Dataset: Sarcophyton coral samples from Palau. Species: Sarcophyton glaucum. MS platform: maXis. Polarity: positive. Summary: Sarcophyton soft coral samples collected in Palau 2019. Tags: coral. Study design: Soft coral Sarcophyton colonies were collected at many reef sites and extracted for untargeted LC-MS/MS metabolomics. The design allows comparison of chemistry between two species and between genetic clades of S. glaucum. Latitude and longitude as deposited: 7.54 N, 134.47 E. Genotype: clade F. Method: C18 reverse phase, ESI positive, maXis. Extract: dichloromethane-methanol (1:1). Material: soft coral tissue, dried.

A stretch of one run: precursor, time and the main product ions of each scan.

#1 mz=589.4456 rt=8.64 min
587.547, 100
489.295, 89
587.231, 50
315.185, 48
213.110, 38
185.111, 27
231.120, 27
307.184, 24
171.093, 24
587.421, 23
145.078, 23
339.183, 20
333.197, 18
159.095, 18

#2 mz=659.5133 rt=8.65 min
534.486, 100
516.475, 89
262.238, 76
535.488, 38
517.479, 32
296.246, 21
263.242, 14
486.463, 8
498.465, 7
350.296, 7
536.496, 7
518.483, 6
292.251, 5
137.032, 5

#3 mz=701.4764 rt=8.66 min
701.477, 100
451.277, 27
642.505, 23
452.282, 8
384.239, 5
640.493, 3
699.452, 3
388.278, 3
448.246, 3
404.275, 3
698.491, 3
262.238, 3
643.511, 2
453.285, 2

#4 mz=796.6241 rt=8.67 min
184.052, 100
793.492, 23
794.493, 15
796.620, 9
527.295, 9
185.056, 8
477.315, 5
517.275, 5
528.301, 3
104.076, 2
518.279, 2
735.507, 2
124.972, 2

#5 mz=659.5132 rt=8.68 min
534.485, 100
516.475, 81
262.238, 76
535.489, 38
517.478, 34
296.246, 21
263.241, 17
486.464, 9
536.491, 8
498.464, 6
350.296, 6
245.210, 6
292.251, 6
518.481, 6

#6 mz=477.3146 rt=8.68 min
477.314, 100
153.030, 51
171.043, 38
365.184, 24
417.289, 13
165.069, 13
125.031, 11
305.161, 8
135.017, 8
475.337, 7
154.034, 6
172.047, 5
366.187, 5
418.297, 4

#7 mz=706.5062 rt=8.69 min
706.506, 100
642.508, 48
643.511, 21
704.485, 13
703.478, 12
404.270, 7
644.517, 6
388.273, 6
472.372, 5
703.530, 4
384.240, 3
427.104, 2
389.277, 2
448.244, 2

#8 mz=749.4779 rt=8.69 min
749.478, 100
184.052, 87
339.183, 36
433.267, 22
340.186, 10
434.268, 7
746.606, 6
185.055, 6
747.464, 4
747.606, 3
361.263, 3
465.258, 2
428.367, 2
341.194, 2

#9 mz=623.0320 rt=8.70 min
623.031, 100
540.004, 87
477.987, 28
558.014, 27
339.183, 19
393.965, 17
455.984, 17
475.988, 14
541.008, 11
415.968, 10
413.971, 9
331.944, 9
351.951, 7
457.978, 5

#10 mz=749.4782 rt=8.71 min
184.052, 100
749.477, 53
339.183, 28
433.264, 10
747.463, 8
340.186, 7
185.055, 5
746.608, 5
434.270, 3
747.612, 3
361.265, 3
461.227, 2

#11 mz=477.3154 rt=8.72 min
477.315, 100
165.068, 68
474.349, 48
171.042, 43
475.350, 34
365.185, 24
153.030, 18
417.288, 15
475.413, 13
184.052, 9
362.219, 9
209.060, 7
249.092, 6
205.098, 6

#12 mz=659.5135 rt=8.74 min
534.485, 100
516.475, 80
262.238, 67
535.489, 38
517.478, 34
296.247, 20
263.242, 14
657.434, 12
486.463, 8
498.464, 8
536.491, 7
350.295, 6
355.179, 6
518.482, 5

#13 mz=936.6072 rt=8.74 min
936.607, 100
566.549, 2
681.585, 2
767.474, 1
768.593, 1
933.620, 1
355.175, 1
625.423, 1
797.532, 1
623.424, 1
879.583, 1
932.611, 1
567.548, 1
655.395, 1

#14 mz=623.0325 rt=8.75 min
623.032, 100
540.004, 90
477.985, 28
558.014, 27
393.963, 18
475.990, 15
455.981, 14
339.183, 13
415.965, 10
413.971, 9
541.004, 7
331.944, 7
457.980, 6
353.947, 6

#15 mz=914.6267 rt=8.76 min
911.720, 100
910.718, 77
257.211, 64
572.502, 63
554.491, 57
280.250, 55
912.727, 52
104.076, 41
394.325, 41
275.224, 38
510.389, 31
376.311, 31
555.494, 25
184.052, 22

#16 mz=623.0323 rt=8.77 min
623.032, 100
540.004, 72
477.986, 29
558.015, 24
393.963, 16
475.991, 14
455.983, 12
339.183, 12
415.967, 11
413.971, 9
541.005, 9
331.943, 8
351.948, 7
487.375, 5

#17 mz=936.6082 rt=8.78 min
936.607, 100
681.584, 33
566.548, 20
879.598, 17
625.421, 16
933.621, 13
341.294, 10
368.046, 9
933.532, 9
161.077, 8
371.175, 8
339.182, 8
798.548, 7
518.493, 7

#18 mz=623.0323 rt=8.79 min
623.032, 100
540.003, 85
477.988, 30
558.014, 27
475.991, 23
393.963, 18
455.983, 17
339.183, 15
415.966, 13
541.008, 10
331.945, 8
413.968, 7
351.950, 7
457.978, 7

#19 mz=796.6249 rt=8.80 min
184.052, 100
527.296, 54
528.298, 15
796.625, 10
185.057, 8
529.301, 5
793.501, 5
794.505, 4
104.075, 3
507.265, 2
467.276, 2

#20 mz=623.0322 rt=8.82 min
623.032, 100
540.004, 87
477.985, 31
558.016, 25
475.989, 20
393.963, 18
455.982, 15
415.967, 12
339.183, 12
541.006, 9
413.970, 9
331.943, 9
351.953, 6
457.978, 5

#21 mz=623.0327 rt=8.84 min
623.031, 100
540.004, 72
477.985, 28
558.015, 21
455.984, 14
393.963, 14
475.989, 12
339.182, 11
413.970, 10
331.944, 9
415.965, 7
541.005, 6
351.952, 6
289.929, 4

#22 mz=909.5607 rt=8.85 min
909.558, 100
659.367, 7
104.077, 7
851.554, 5
653.311, 2
660.367, 2
654.321, 2
907.578, 2
852.551, 2
132.072, 1
207.977, 1
907.470, 1
769.593, 1
445.265, 1

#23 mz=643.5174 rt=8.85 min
518.489, 100
500.478, 88
262.237, 76
501.485, 42
519.494, 37
280.250, 25
640.515, 22
520.504, 20
641.436, 18
502.491, 15
263.241, 11
264.254, 10
641.514, 10
477.314, 9

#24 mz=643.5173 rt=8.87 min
518.491, 100
500.480, 91
262.238, 59
501.482, 37
519.494, 34
280.251, 24
263.241, 15
520.500, 12
502.492, 9
640.513, 8
641.433, 7
477.316, 7
256.249, 6
264.253, 6

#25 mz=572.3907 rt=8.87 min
572.390, 100
460.262, 19
248.112, 18
512.369, 13
266.125, 11
400.240, 11
202.104, 9
289.164, 6
513.371, 5
461.266, 4
220.115, 4
267.129, 3
348.132, 3
249.116, 3

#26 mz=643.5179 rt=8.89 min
518.490, 100
500.479, 98
262.238, 64
519.494, 39
501.483, 38
280.250, 24
263.242, 15
520.498, 7
502.487, 7
281.254, 5
334.300, 4
625.507, 4
245.211, 4
256.248, 3

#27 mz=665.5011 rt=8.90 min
558.484, 100
665.499, 99
540.473, 86
147.988, 83
538.518, 42
541.477, 37
559.489, 34
539.520, 19
129.976, 15
300.279, 11
560.494, 10
381.196, 10
282.266, 6
542.474, 6

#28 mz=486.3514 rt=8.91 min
486.352, 100
374.220, 30
375.225, 9
262.088, 5
165.066, 4
270.231, 4
184.868, 3
123.052, 3
484.468, 3
483.290, 2
179.120, 2
137.106, 2
161.110, 2
379.199, 2

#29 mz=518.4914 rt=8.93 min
500.481, 100
501.484, 45
280.250, 43
518.491, 42
262.239, 21
334.302, 11
109.070, 10
281.254, 9
119.057, 8
263.239, 7
95.053, 6
502.489, 6
256.246, 5
94.033, 5

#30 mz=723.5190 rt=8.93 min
723.518, 100
467.269, 18
721.503, 12
184.051, 10
500.482, 5
468.276, 5
518.496, 4
175.052, 4
262.239, 3
501.484, 3
720.493, 2
720.569, 2
280.253, 2
519.493, 1
